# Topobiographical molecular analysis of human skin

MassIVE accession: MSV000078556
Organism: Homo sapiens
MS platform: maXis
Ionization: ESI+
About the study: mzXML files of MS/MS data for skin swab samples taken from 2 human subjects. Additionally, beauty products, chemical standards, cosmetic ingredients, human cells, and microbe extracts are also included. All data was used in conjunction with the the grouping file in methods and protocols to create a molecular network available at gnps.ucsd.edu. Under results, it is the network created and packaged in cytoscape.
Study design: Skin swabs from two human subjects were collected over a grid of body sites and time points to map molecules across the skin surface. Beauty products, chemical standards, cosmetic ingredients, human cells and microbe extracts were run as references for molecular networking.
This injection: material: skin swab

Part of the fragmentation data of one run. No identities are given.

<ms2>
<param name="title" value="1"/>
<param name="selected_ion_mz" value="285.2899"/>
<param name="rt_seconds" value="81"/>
<peak_mz>95.0841 103.0738 107.0848 109.1001 111.0800 111.1182 117.0911 121.1036 125.0980 135.1174 139.1087 143.1066 145.1193 149.1333 153.1270 163.1472 164.1522 167.1384 173.1557 177.1684 181.1589 187.1664 191.1759 201.1838 215.2019 243.2317 262.2396 265.2528</peak_mz>
<i>288 750 488 525 650 850 1000 300 512 588 600 425 375 950 562 550 512 438 688 288 450 525 488 462 712 475 300 525</i>
</ms2>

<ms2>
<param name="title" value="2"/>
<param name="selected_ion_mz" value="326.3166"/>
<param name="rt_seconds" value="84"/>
<peak_mz>95.0869 101.0518 109.1057 117.0912 125.0975 127.1462 131.1074 151.1528 163.1446 165.1641 167.1896 173.1538 179.1866 187.1671 195.1700 201.1826 224.2084 233.2100 247.2417 249.2574 267.2714 268.2723 285.2778 286.2800 287.2824 303.2311 303.2882 304.2861</peak_mz>
<i>48 44 57 92 40 46 42 46 50 52 48 113 59 76 63 88 57 44 63 46 197 44 1000 256 55 57 325 78</i>
</ms2>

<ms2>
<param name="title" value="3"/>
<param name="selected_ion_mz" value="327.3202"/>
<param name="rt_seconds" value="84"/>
<peak_mz>89.0612 95.0830 100.0809 109.0993 111.1133 122.1069 123.1174 124.1165 125.0952 125.1330 127.1453 151.1443 154.1756 164.1470 165.1675 170.9613 187.1671 194.8604 215.2040 223.1350 229.2122 267.2661 269.2626 285.2778 286.2805 287.2876 303.2879 304.2984</peak_mz>
<i>66 53 48 53 59 56 48 51 56 51 89 51 48 59 53 48 56 53 92 51 53 102 53 1000 171 59 285 56</i>
</ms2>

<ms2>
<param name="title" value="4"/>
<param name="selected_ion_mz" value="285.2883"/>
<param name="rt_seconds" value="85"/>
<peak_mz>95.0869 97.1032 103.0741 105.0783 111.0820 115.0755 121.0634 121.1020 122.1069 125.0960 131.1069 139.1100 143.1408 145.1211 150.1341 159.1364 163.1475 173.1508 195.1731 205.1915 215.2000 221.2383 237.2257 243.2396 247.0070 247.2501 248.2441 252.9226</peak_mz>
<i>400 727 709 564 382 454 400 673 400 546 382 982 473 655 473 855 400 964 691 400 818 436 454 745 400 1000 436 418</i>
</ms2>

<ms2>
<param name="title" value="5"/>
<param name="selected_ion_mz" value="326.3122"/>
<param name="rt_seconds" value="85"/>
<peak_mz>95.0869 103.0753 109.1010 117.0889 125.0974 129.0992 135.1145 139.1186 151.1492 157.1048 163.1475 179.1813 191.1758 205.1902 229.2075 240.9145 267.2672 268.9887 283.2594 285.2775 286.2824 287.2787 303.2889 304.2879</peak_mz>
<i>138 121 85 58 53 58 73 70 50 58 55 48 55 48 53 48 111 53 63 1000 188 48 106 55</i>
</ms2>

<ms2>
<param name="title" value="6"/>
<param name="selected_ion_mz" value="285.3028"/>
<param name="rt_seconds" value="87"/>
<peak_mz>95.0853 103.0760 107.0850 109.1016 121.1009 125.1263 131.1083 135.1194 139.1514 143.1384 150.9806 153.1301 167.1421 178.1794 190.1709 191.1799 201.1788 205.1846 209.1880 215.1983 219.1950 229.2153 233.2034 243.2382 247.2389 265.2475 266.2553 268.2622</peak_mz>
<i>468 1000 291 620 304 278 494 266 266 266 278 721 342 291 266 278 481 316 266 329 430 456 329 278 557 266 266 266</i>
</ms2>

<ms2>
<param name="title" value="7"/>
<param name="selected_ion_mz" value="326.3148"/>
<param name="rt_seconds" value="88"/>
<peak_mz>95.0849 109.0988 123.1174 124.1165 135.1167 139.1139 153.1288 159.1347 188.1775 199.2026 201.1830 209.1965 211.0843 234.8949 247.2425 249.2555 265.2470 267.2662 268.2714 269.2713 285.2780 286.2808 303.2887 304.2911</peak_mz>
<i>81 44 74 41 50 44 46 48 46 57 48 44 46 50 46 50 59 207 70 37 1000 157 234 35</i>
</ms2>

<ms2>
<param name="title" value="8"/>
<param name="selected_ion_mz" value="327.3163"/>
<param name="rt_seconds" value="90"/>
<peak_mz>97.1020 109.1009 124.0588 201.1847 215.1989 229.9875 243.2316 247.2349 248.0066 249.2566 266.9966 267.2662 268.2784 274.9194 285.1730 285.2780 286.2816 287.2815 303.2882 304.2945</peak_mz>
<i>54 58 51 40 47 54 47 54 61 79 44 168 44 44 61 1000 347 40 308 68</i>
</ms2>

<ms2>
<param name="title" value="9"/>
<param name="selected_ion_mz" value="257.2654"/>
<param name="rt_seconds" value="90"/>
<peak_mz>95.0850 97.1003 103.0743 107.0910 109.1002 111.0790 115.0754 117.0901 122.1001 123.1144 125.0950 126.0954 129.0912 135.1158 153.1311 168.9267 173.1547 181.1572 187.0689 195.9148 199.1659 201.1808 205.1757 213.1792 227.1319 231.9332 233.0943 245.1541</peak_mz>
<i>293 507 1000 280 280 360 293 693 293 320 773 253 253 986 280 280 853 293 267 293 373 640 267 267 320 267 293 320</i>
</ms2>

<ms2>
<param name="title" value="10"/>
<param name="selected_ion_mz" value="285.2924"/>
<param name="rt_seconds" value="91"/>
<peak_mz>95.0854 97.1001 103.0731 107.0829 111.0820 117.0912 122.1039 123.1151 125.1026 137.1330 139.1161 145.1210 149.1326 153.1278 167.1445 169.1489 171.1380 175.0405 195.1684 201.1854 216.2104 233.2225 243.2304 247.0944 247.2349 254.9120 265.2563 266.2487</peak_mz>
<i>247 382 1000 270 371 786 270 461 303 247 427 663 809 494 573 270 292 247 360 607 247 247 360 281 416 247 326 258</i>
</ms2>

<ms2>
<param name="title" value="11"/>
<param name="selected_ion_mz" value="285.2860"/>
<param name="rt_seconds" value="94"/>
<peak_mz>103.0746 111.0774 111.1167 121.1014 129.8898 133.0126 139.1127 143.1073 145.1252 149.1318 163.1458 167.1413 173.1490 181.1578 182.1687 187.1726 191.1771 195.1706 201.1850 209.1906 215.2001 223.2000 223.2357 229.2162 243.2231 247.2368 268.2714 279.9195</peak_mz>
<i>929 482 357 625 357 393 643 804 429 1000 411 661 697 554 411 518 572 393 982 482 375 375 464 375 393 607 393 446</i>
</ms2>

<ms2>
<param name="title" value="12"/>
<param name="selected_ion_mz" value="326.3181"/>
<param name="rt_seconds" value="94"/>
<peak_mz>95.0860 97.1006 103.0743 111.1175 117.0932 123.1172 125.0950 129.9873 137.1311 139.1067 140.1145 140.1427 159.1345 163.1498 165.1638 194.9018 201.1856 227.2069 249.2584 267.2692 268.2729 284.2637 285.2767 286.2847 287.2842 301.1915 303.2876 326.3211</peak_mz>
<i>94 65 80 72 98 76 101 69 83 80 83 69 87 87 72 76 76 69 83 138 72 72 1000 373 109 72 196 83</i>
</ms2>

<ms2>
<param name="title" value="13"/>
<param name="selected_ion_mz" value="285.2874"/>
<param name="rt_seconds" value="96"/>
<peak_mz>103.0748 104.0763 107.0818 111.1135 117.0895 118.0979 123.1218 125.0916 129.1297 135.1185 139.1107 145.1242 159.1363 163.1492 173.1560 177.1609 187.1674 195.1810 201.1800 205.1774 207.9791 215.1974 216.2051 219.1951 229.2123 261.2437 265.2518 283.2626</peak_mz>
<i>626 217 339 252 635 313 226 400 252 461 1000 348 261 487 313 330 374 226 304 313 217 557 374 322 400 278 270 348</i>
</ms2>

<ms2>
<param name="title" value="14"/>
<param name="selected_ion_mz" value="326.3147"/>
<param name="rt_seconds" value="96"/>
<peak_mz>95.0874 103.0739 104.0779 109.1003 111.1160 124.1164 131.1073 149.1345 151.1455 154.1360 167.1561 197.1929 201.1818 205.1929 215.2030 249.2572 254.9787 265.2519 267.2661 268.2727 283.2793 285.2782 286.2825 287.2851 293.8839 303.2895 304.2877</peak_mz>
<i>57 57 62 85 139 47 52 62 40 47 52 47 77 67 50 37 52 52 184 37 52 1000 224 35 60 177 104</i>
</ms2>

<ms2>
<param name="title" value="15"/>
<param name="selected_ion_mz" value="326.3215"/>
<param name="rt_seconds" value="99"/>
<peak_mz>95.0829 107.0818 126.1379 163.1498 173.1534 205.1928 247.2330 249.2669 258.8695 267.2676 284.2790 285.2776 286.2816 303.2875 304.2923 307.1903</peak_mz>
<i>63 92 73 73 96 116 46 89 63 66 83 1000 211 172 63 66</i>
</ms2>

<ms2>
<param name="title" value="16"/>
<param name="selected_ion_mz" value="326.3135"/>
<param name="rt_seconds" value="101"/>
<peak_mz>95.0846 97.1020 103.0738 109.0996 119.0961 123.1190 131.1096 137.1328 139.1164 143.1035 149.1709 173.1529 177.1587 190.9256 191.1632 197.1902 205.1759 229.2177 247.2484 250.2641 267.2672 268.2704 270.1180 285.2784 286.2836 303.2874 304.2910 308.9004</peak_mz>
<i>35 39 95 95 42 35 50 65 40 40 37 39 39 35 35 39 37 45 52 39 149 49 39 1000 196 303 94 39</i>
</ms2>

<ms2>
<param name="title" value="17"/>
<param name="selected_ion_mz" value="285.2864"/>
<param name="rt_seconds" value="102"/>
<peak_mz>97.1020 101.0579 103.0750 109.1055 111.0805 111.1150 117.0915 123.1161 129.1274 135.1143 139.1466 140.1155 140.9819 149.1320 151.9788 152.1529 155.1397 160.1469 163.1456 167.1415 173.1489 195.1741 201.1843 213.1864 229.2183 240.2266 244.2337 247.2411</peak_mz>
<i>482 446 786 411 679 446 857 429 464 643 411 446 393 893 393 393 411 429 590 590 572 768 607 429 554 429 590 1000</i>
</ms2>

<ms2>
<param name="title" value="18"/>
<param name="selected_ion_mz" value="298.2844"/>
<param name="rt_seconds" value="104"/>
<peak_mz>95.0892 103.0756 111.1155 113.1315 117.0921 123.1156 127.1470 131.1093 135.1175 153.1224 163.1417 203.9928 219.2096 221.2322 239.2364 240.2389 250.9753 254.9595 257.2463 258.2517 259.2560 275.2559 276.2585</peak_mz>
<i>105 164 82 59 86 62 74 78 55 98 113 74 78 82 94 74 78 74 1000 320 70 625 164</i>
</ms2>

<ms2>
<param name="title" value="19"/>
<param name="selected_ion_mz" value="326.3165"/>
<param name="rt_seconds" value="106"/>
<peak_mz>103.0759 109.1003 111.1165 123.1165 125.0929 137.1319 145.1217 173.1496 187.1696 249.2612 267.2690 268.2749 285.2774 286.2798 303.2884 304.2877</peak_mz>
<i>31 35 39 32 39 32 40 38 30 30 116 36 1000 143 176 51</i>
</ms2>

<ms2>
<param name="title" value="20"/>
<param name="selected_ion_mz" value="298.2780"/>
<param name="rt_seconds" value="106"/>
<peak_mz>97.0991 110.1097 113.0942 137.1370 141.1617 144.0006 145.1193 153.1231 165.1596 169.1928 181.1907 186.0452 187.1669 189.1652 213.1951 239.2364 240.2389 253.0172 256.9825 257.2467 258.1950 258.2490 275.2580 276.2542 277.2547 280.2357</peak_mz>
<i>85 85 74 62 77 74 129 77 70 81 74 77 85 70 92 551 129 81 70 1000 74 416 309 51 55 70</i>
</ms2>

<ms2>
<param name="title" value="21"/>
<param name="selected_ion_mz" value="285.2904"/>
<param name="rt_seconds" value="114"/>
<peak_mz>103.0736 106.0710 109.1023 111.1202 117.0857 118.0936 125.0957 129.0913 131.1101 145.1241 153.1308 159.1391 164.1239 173.1463 181.1639 191.1749 201.1787 205.1861 209.1872 215.2016 219.1965 226.2251 229.2193 230.2167 239.2323 247.2499 262.9609 265.2495</peak_mz>
<i>923 462 385 423 673 481 904 442 1000 654 442 385 462 500 385 731 885 462 404 750 692 404 558 385 500 827 404 711</i>
</ms2>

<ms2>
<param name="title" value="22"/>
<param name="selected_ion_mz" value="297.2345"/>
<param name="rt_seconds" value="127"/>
<peak_mz>95.0839 109.0992 117.0901 123.1150 131.1087 132.1108 135.1144 149.1178 159.1339 188.1720 191.1647 193.9794 221.2264 231.2133 237.0143 237.2133 239.0064 239.1402 239.2373 240.0110 240.2408 254.0715 256.2310 257.2471 258.2509 275.2591 276.2661</peak_mz>
<i>75 125 223 121 128 69 164 501 62 66 75 72 62 72 69 69 95 75 229 85 66 69 69 1000 197 190 79</i>
</ms2>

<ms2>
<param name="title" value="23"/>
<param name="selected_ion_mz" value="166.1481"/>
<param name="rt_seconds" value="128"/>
<peak_mz>94.0324 100.9279 103.0416 112.0456 115.0072 117.0894 121.0505 129.0202 131.1068 132.0674 139.0646 141.0693 141.9752 144.0675 147.0311 148.0342 148.0733 149.1181 150.1170 152.0843 155.0308</peak_mz>
<i>166 117 227 847 117 754 718 117 233 117 160 147 147 147 350 141 270 1000 147 117 129</i>
</ms2>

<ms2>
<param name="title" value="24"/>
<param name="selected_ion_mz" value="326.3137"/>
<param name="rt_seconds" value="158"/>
<peak_mz>95.0850 103.0744 109.1003 115.9944 123.1152 153.1651 170.9977 180.1780 183.2089 185.1435 185.1868 191.1565 201.1971 266.2514 267.2696 285.2767 286.2811 303.2917 304.2810 307.2290</peak_mz>
<i>139 71 75 81 68 88 68 64 71 64 71 64 71 51 132 1000 200 136 68 71</i>
</ms2>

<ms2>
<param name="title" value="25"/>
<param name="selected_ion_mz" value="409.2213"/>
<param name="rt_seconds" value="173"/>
<peak_mz>111.0096 113.0258 129.0186 131.0376 147.0324 149.0467 165.0472 175.0642 185.1123 186.1212 193.0724 201.0797 219.0869 219.8652 237.0959 246.0745 247.0855 248.0842 249.0961 264.0872 265.0935 266.0990 300.0438 313.1125 331.0277 342.2626 363.2033</peak_mz>
<i>129 80 65 125 127 123 39 92 41 41 76 139 68 43 37 43 1000 182 63 61 272 41 41 43 49 53 157</i>
</ms2>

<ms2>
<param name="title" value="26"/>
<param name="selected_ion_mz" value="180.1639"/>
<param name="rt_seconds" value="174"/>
<peak_mz>89.0600 98.9760 100.9889 101.0957 107.0690 108.0720 110.0486 113.0390 119.0027 119.0532 125.0322 126.0426 128.0583 129.0200 131.0377 133.0149 135.8317 141.0667 145.0181 154.0743 155.0791 157.0504 163.0262 163.1327 164.1343 167.0583 169.1023 175.0637</peak_mz>
<i>89 49 49 107 780 98 178 56 54 159 56 185 164 117 54 54 51 156 194 414 49 133 100 1000 110 54 49 54</i>
</ms2>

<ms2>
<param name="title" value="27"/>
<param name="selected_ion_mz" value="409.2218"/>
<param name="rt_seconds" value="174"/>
<peak_mz>100.9838 111.0136 113.0264 114.0306 129.0228 131.0381 131.0571 147.0326 148.9887 149.0492 157.0545 167.0605 171.0338 185.1141 189.0866 193.0772 230.0477 237.1060 246.0702 247.0846 248.0895 251.0760 251.2178 264.0775 265.0947 363.2058 364.2186 375.9926</peak_mz>
<i>52 151 122 57 99 133 76 135 60 164 68 57 57 83 55 94 52 52 60 1000 94 76 60 57 344 208 65 65</i>
</ms2>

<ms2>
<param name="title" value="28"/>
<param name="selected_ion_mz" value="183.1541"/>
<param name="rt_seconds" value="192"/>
<peak_mz>97.9688 101.9500 112.0774 125.9840 141.9607 143.9959 147.0273 156.1373 157.1391 163.1118 165.0601 181.0730</peak_mz>
<i>163 69 90 90 180 139 90 1000 212 110 86 78</i>
</ms2>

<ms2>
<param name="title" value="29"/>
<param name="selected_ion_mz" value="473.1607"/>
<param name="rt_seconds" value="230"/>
<peak_mz>105.0334 160.9926 179.0027 197.0129 198.0134 206.9224 217.0840 233.0401 279.0522 280.0625 281.0602 295.0130 297.0639 298.0694 300.0679 303.1097 305.0651 315.0784 343.0871 414.9406</peak_mz>
<i>91 230 67 190 87 75 75 83 405 95 71 79 1000 139 79 83 115 52 103 79</i>
</ms2>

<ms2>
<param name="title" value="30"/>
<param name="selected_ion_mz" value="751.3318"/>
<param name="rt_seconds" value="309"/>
<peak_mz>119.0859 202.0099 202.9832 210.0427 292.2229 316.1934 337.0487 337.1105 337.1870 339.2459 415.2108 416.2152 437.1923 438.1955 439.1951 708.1648</peak_mz>
<i>117 72 76 79 65 72 76 48 59 76 79 76 1000 341 55 69</i>
</ms2>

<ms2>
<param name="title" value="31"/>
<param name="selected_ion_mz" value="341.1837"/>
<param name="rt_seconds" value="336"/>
<peak_mz>105.0334 105.0683 107.0480 117.0734 133.0654 133.0976 135.0813 141.9591 144.0580 145.0650 145.1027 147.0815 157.0649 161.0951 163.0742 173.0952 191.1064 192.1108 193.1159 253.2135 266.1268 268.9788 281.1530 295.9667 301.9065 322.6534 325.1416 326.1490</peak_mz>
<i>140 94 166 196 323 85 179 255 102 98 102 81 106 149 183 647 1000 196 81 81 85 81 85 89 102 98 536 319</i>
</ms2>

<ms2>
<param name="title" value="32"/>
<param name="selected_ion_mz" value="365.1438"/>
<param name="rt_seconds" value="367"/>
<peak_mz>230.9262 232.8457 243.1010 244.1002 262.9610 352.3889</peak_mz>
<i>489 422 1000 467 600 445</i>
</ms2>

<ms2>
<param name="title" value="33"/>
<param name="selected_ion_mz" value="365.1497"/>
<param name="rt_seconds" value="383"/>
<peak_mz>276.8875 336.8515 363.1623 363.2267</peak_mz>
<i>786 750 1000 679</i>
</ms2>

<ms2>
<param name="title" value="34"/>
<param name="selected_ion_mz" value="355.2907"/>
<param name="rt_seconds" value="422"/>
<peak_mz>167.1253 226.9226 258.9338 266.8279 271.0567 291.9140 292.9135 294.8494 295.2763 313.3104 331.3032 332.3098 336.3048 353.2915</peak_mz>
<i>595 568 541 568 730 676 514 568 568 1000 919 730 568 595</i>
</ms2>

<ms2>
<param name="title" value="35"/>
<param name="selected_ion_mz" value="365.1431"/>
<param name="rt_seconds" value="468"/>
<peak_mz>141.1119 149.0205 158.9617 205.0649 269.0050 284.8443 309.2046 321.7684 325.1653 363.3257</peak_mz>
<i>724 655 827 758 827 655 655 689 655 1000</i>
</ms2>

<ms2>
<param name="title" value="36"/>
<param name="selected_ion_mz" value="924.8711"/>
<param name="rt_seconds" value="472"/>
<peak_mz>167.9642 175.9887 247.9294 248.9166 250.9147 319.9326 321.9276 339.9407 341.9297 413.9470 433.9504 453.9556 454.9402 545.9650 563.9626 565.9564 603.5355 604.5371 605.5510 606.5593 607.5673 657.9478 677.9777 789.9885 791.0027 921.4050 922.0118 923.0120</peak_mz>
<i>35 69 65 99 46 47 116 40 59 40 39 51 38 54 57 73 69 54 119 53 63 42 109 194 59 36 1000 279</i>
</ms2>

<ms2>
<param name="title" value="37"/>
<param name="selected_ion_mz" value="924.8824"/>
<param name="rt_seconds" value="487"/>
<peak_mz>109.1013 236.9665 238.9544 245.9373 247.9315 248.9133 319.9319 321.9293 322.9281 341.9338 342.9177 431.9522 453.9492 454.9272 545.9628 546.9606 563.9650 565.9525 603.5344 604.5347 605.5505 606.5550 657.9708 677.9793 789.9881 888.8138 922.0096 923.0164</peak_mz>
<i>63 65 63 56 123 106 70 157 51 62 63 53 53 53 62 53 60 99 162 162 378 125 56 166 150 56 1000 393</i>
</ms2>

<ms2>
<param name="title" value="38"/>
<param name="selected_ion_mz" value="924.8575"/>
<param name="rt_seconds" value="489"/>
<peak_mz>92.0351 229.9170 245.9413 247.9308 249.9277 250.9104 321.9246 339.2848 339.9373 341.3182 453.9499 454.9331 545.9561 565.9575 566.9457 603.5303 604.5364 605.5478 606.5530 607.5652 657.9753 677.9772 678.9782 679.9871 789.9939 887.8064 922.0116 923.0153</peak_mz>
<i>62 91 56 95 58 74 83 95 78 58 105 62 60 81 62 151 101 211 124 64 58 180 116 62 120 58 1000 300</i>
</ms2>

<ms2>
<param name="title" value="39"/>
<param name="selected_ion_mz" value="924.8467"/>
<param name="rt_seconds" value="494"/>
<peak_mz>95.0868 229.9165 247.9313 250.9140 254.9681 265.2484 299.9288 319.9360 321.9259 341.9379 342.9282 451.9621 453.9531 454.9308 543.9637 603.5331 604.5327 605.5496 606.5504 607.5591 677.9750 678.9821 789.9959 790.9937 887.8005 888.8133 922.0104 923.0112</peak_mz>
<i>40 44 54 57 40 54 50 59 108 81 61 62 54 62 81 182 113 355 193 64 119 66 156 42 55 61 1000 274</i>
</ms2>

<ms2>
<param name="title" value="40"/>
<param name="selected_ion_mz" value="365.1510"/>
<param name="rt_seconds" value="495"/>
<peak_mz>107.9673 123.9371 141.1129 151.0953 158.9623 161.0818 263.0319 347.3314</peak_mz>
<i>923 846 885 770 846 731 1000 770</i>
</ms2>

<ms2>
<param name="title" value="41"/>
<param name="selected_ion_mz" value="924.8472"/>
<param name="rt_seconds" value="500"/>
<peak_mz>175.9863 238.9563 247.9297 249.9194 250.9126 258.9596 321.9275 341.9352 342.9200 431.9446 433.9496 451.9543 453.9515 454.9337 545.9596 565.9714 603.5364 604.5402 605.5483 606.5577 677.9816 789.9897 790.9932 808.0074 887.7986 888.8120 922.0113 923.0132</peak_mz>
<i>58 67 58 95 66 66 86 115 69 67 82 67 71 89 75 102 242 87 472 168 160 173 115 69 107 102 1000 470</i>
</ms2>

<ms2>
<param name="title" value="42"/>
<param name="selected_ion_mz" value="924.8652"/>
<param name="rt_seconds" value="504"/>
<peak_mz>109.1009 149.1306 291.9378 321.9305 339.9302 341.9367 413.9370 433.9403 451.9534 453.9559 454.9362 545.9579 564.9673 565.9617 603.5339 604.5386 605.5539 606.5519 621.5383 623.5648 639.5494 677.9751 789.9941 790.9802 887.7743 888.8171 922.0118 923.0149</peak_mz>
<i>67 69 69 129 56 67 62 83 81 81 63 78 88 71 353 169 571 254 63 71 65 164 173 104 83 51 1000 284</i>
</ms2>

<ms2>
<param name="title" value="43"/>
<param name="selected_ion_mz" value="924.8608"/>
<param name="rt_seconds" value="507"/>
<peak_mz>97.1000 167.9589 185.9503 247.9314 250.9144 265.2508 320.9112 321.9286 431.9397 433.9352 453.9476 523.9529 543.9468 545.9534 565.9631 603.5358 604.5290 605.5504 606.5533 607.5481 677.9736 789.9871 807.9962 887.7912 888.8106 906.8100 922.0121 923.0117</peak_mz>
<i>49 63 49 61 71 69 57 67 57 55 57 59 89 77 112 485 146 639 321 154 116 286 67 59 114 75 1000 292</i>
</ms2>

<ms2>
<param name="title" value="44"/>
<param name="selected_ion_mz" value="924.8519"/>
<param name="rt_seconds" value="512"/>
<peak_mz>111.1184 247.9281 248.9166 250.9077 319.9254 321.9279 453.9449 545.9499 565.9623 603.5314 604.5367 605.5473 606.5539 607.5545 657.9675 677.9793 789.9822 887.8030 890.8364 922.0085 923.0151</peak_mz>
<i>39 61 31 35 36 87 34 36 49 306 111 499 180 58 43 63 146 59 35 1000 158</i>
</ms2>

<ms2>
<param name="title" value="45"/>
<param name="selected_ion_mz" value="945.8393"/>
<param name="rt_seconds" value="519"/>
<peak_mz>91.0536 107.0857 109.0990 151.1498 323.2560 340.3014 357.3028 496.0269 550.7343 573.4966 603.5261 604.5372 605.5489 606.5598 607.5573 625.5620 631.5645 645.5356 661.5285 662.5363 663.5421 811.5149 874.2935 888.8071 891.8224 906.7993 941.7766 943.8038</peak_mz>
<i>580 500 400 380 440 440 440 440 460 340 540 380 420 760 1000 300 320 860 460 480 480 460 420 680 380 380 380 300</i>
</ms2>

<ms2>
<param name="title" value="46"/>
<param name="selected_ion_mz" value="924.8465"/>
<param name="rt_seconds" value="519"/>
<peak_mz>97.0982 135.1151 250.9142 265.2567 339.2903 339.9388 341.3017 362.9256 543.9539 565.9656 603.5318 604.5403 605.5488 606.5545 607.5532 677.9805 678.9668 679.0027 679.9772 789.9908 792.0073 887.8022 888.8019 889.7961 906.8192 921.4200 922.0104 923.0112</peak_mz>
<i>51 53 56 82 102 58 48 49 70 97 437 281 887 234 70 128 48 60 51 119 72 72 68 56 49 53 1000 166</i>
</ms2>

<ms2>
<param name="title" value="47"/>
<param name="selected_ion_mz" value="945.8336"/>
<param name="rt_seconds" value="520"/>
<peak_mz>110.1035 163.1474 200.8587 303.1409 323.2571 341.3034 428.1700 463.7581 603.5354 604.5432 605.5563 606.5384 607.5726 609.5729 631.5601 640.5674 645.5369 646.5422 661.5363 888.7950 889.8245 924.8224 943.7916</peak_mz>
<i>250 238 350 238 663 288 262 288 363 313 488 1000 450 238 338 238 338 200 350 363 200 163 313</i>
</ms2>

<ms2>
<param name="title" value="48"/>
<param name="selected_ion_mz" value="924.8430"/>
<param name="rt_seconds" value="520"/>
<peak_mz>109.0994 229.9246 265.2542 285.2852 321.9289 339.2878 341.2987 391.9334 433.9424 453.9445 565.9642 601.5103 603.5336 604.5364 605.5485 606.5493 607.5507 621.5355 623.5600 637.9635 677.9794 789.9860 791.0129 855.7450 887.8008 889.8180 922.0133 923.0120</peak_mz>
<i>39 48 38 33 53 83 38 33 33 48 59 44 477 193 887 385 94 44 115 50 176 83 43 35 89 46 1000 158</i>
</ms2>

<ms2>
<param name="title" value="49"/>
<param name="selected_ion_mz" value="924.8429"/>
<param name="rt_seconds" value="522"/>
<peak_mz>95.0848 99.0790 109.1004 111.1198 121.0998 256.9657 263.2288 321.9292 339.2945 339.9459 341.9393 454.9368 543.9682 565.9566 603.5331 604.5323 605.5496 606.5557 607.5605 608.5611 677.9688 678.9799 789.9895 791.0052 887.8060 906.8160 922.0095 923.0150</peak_mz>
<i>58 51 71 48 48 64 48 102 60 55 58 57 71 129 350 210 655 348 101 78 184 74 207 58 57 53 1000 231</i>
</ms2>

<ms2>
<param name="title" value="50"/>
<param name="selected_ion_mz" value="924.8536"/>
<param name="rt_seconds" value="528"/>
<peak_mz>97.0981 109.1006 123.1151 149.1320 229.9150 247.9285 250.9105 265.2498 321.9272 339.2864 341.3048 342.3048 545.9553 566.9626 603.5341 604.5380 605.5493 606.5533 607.5545 657.9661 677.9706 789.9883 790.9831 887.8004 888.7906 922.0091 922.4356 923.0131</peak_mz>
<i>54 57 64 49 60 78 116 56 106 80 47 75 52 49 438 250 681 466 108 78 142 77 91 114 93 1000 49 219</i>
</ms2>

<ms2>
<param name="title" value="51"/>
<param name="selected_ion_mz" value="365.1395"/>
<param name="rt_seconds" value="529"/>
<peak_mz>165.1698 243.8498 363.2571 365.1355</peak_mz>
<i>46 66 48 1000</i>
</ms2>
